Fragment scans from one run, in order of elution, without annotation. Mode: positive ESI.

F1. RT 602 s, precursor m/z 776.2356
* 355.0722 | 100
* 299.0650 | 45
* 223.0655 | 36
* 356.0726 | 35
* 359.0327 | 35
* 285.0107 | 27
* 371.1017 | 24
* 429.0899 | 18
* 360.0291 | 17
* 357.0688 | 16
* 372.1050 | 14
* 300.0648 | 14
* 445.1235 | 13
* 225.0448 | 12
* 430.0933 | 11
* 297.0858 | 11
* 281.0523 | 10
* 373.0991 | 9

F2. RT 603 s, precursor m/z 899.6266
* 311.2968 | 100
* 312.3020 | 23
* 133.0876 | 8
* 814.5485 | 5
* 89.0597 | 4
* 313.3024 | 3
* 155.0725 | 3
* 177.1131 | 3
* 309.2825 | 3

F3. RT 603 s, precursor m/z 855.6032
* 311.2972 | 100
* 312.3016 | 20
* 133.0851 | 6
* 177.1167 | 5
* 89.0599 | 5
* 283.2649 | 4
* 309.2805 | 4
* 311.2383 | 3

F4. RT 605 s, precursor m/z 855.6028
* 311.2973 | 100
* 312.3006 | 27
* 133.0868 | 9
* 313.3052 | 5
* 89.0601 | 3

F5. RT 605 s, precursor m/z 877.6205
* 311.2968 | 100
* 312.3019 | 21
* 133.0867 | 8
* 313.3057 | 5
* 283.2659 | 5
* 89.0607 | 4
* 177.1128 | 4

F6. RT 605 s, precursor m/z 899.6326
* 311.2964 | 100
* 312.3013 | 19
* 133.0859 | 8
* 814.5482 | 6
* 815.0491 | 5
* 283.2628 | 4
* 177.1138 | 4
* 815.5388 | 4
* 313.3041 | 3

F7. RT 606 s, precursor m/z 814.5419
* 814.5378 | 100
* 311.2970 | 44
* 312.3002 | 11
* 811.5495 | 9
* 812.0538 | 7
* 475.2952 | 7
* 812.5467 | 7
* 591.3705 | 5
* 791.5508 | 4
* 133.0868 | 4
* 200.1230 | 4
* 313.3036 | 3
* 177.1124 | 3
* 417.2438 | 3
* 87.0452 | 3
* 649.4163 | 3
* 533.3391 | 2
* 206.1367 | 2

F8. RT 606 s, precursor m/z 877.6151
* 311.2965 | 100
* 312.3021 | 21
* 133.0851 | 6
* 283.2686 | 4
* 313.3055 | 4
* 89.0599 | 4

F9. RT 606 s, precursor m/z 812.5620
* 311.2962 | 100
* 312.2994 | 20
* 133.0881 | 12
* 229.1469 | 10
* 812.5616 | 9
* 649.4180 | 9
* 591.3790 | 8
* 475.2923 | 8
* 417.2512 | 8
* 87.0467 | 6
* 533.3249 | 5
* 283.2665 | 5
* 177.1123 | 5
* 707.4568 | 5
* 157.1290 | 4
* 765.5168 | 4
* 791.5466 | 4
* 792.0480 | 4

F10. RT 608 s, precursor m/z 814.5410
* 814.5381 | 100
* 311.2959 | 49
* 812.0518 | 14
* 811.5551 | 12
* 312.2985 | 11
* 812.5571 | 6
* 417.2484 | 4
* 133.0876 | 4
* 649.4150 | 4
* 475.2922 | 4
* 591.3743 | 3
* 341.2006 | 3
* 87.0464 | 3
* 533.3420 | 3
* 707.4530 | 3
* 765.5110 | 3
* 229.1418 | 2

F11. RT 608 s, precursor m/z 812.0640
* 311.2959 | 100
* 312.2985 | 19
* 812.0581 | 18
* 649.4224 | 13
* 87.0436 | 11
* 533.3360 | 10
* 475.2925 | 10
* 534.3361 | 9
* 133.0885 | 8
* 591.3790 | 8
* 89.0622 | 8
* 177.1146 | 7
* 309.2827 | 7
* 417.2589 | 5
* 766.5186 | 5
* 200.1225 | 4
* 791.5321 | 4
* 476.3000 | 4

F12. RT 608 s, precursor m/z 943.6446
* 311.2968 | 100
* 312.3016 | 23
* 133.0869 | 10
* 856.0711 | 5
* 177.1125 | 5
* 855.5821 | 4
* 283.2635 | 3
* 89.0600 | 3

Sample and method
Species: Leptospira
Acquired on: maXis
Study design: Three Leptospira strains were grown in two media, a minimal medium and a medium with vitamin B12, to compare their metabolite profiles. Blanks and standard mixes were run alongside the cultures.
Method: C18 LC-MS/MS positive mode, maXis
Medium: medium with vitamin B12
Strain: Paris
Study: Leptospira-media-test
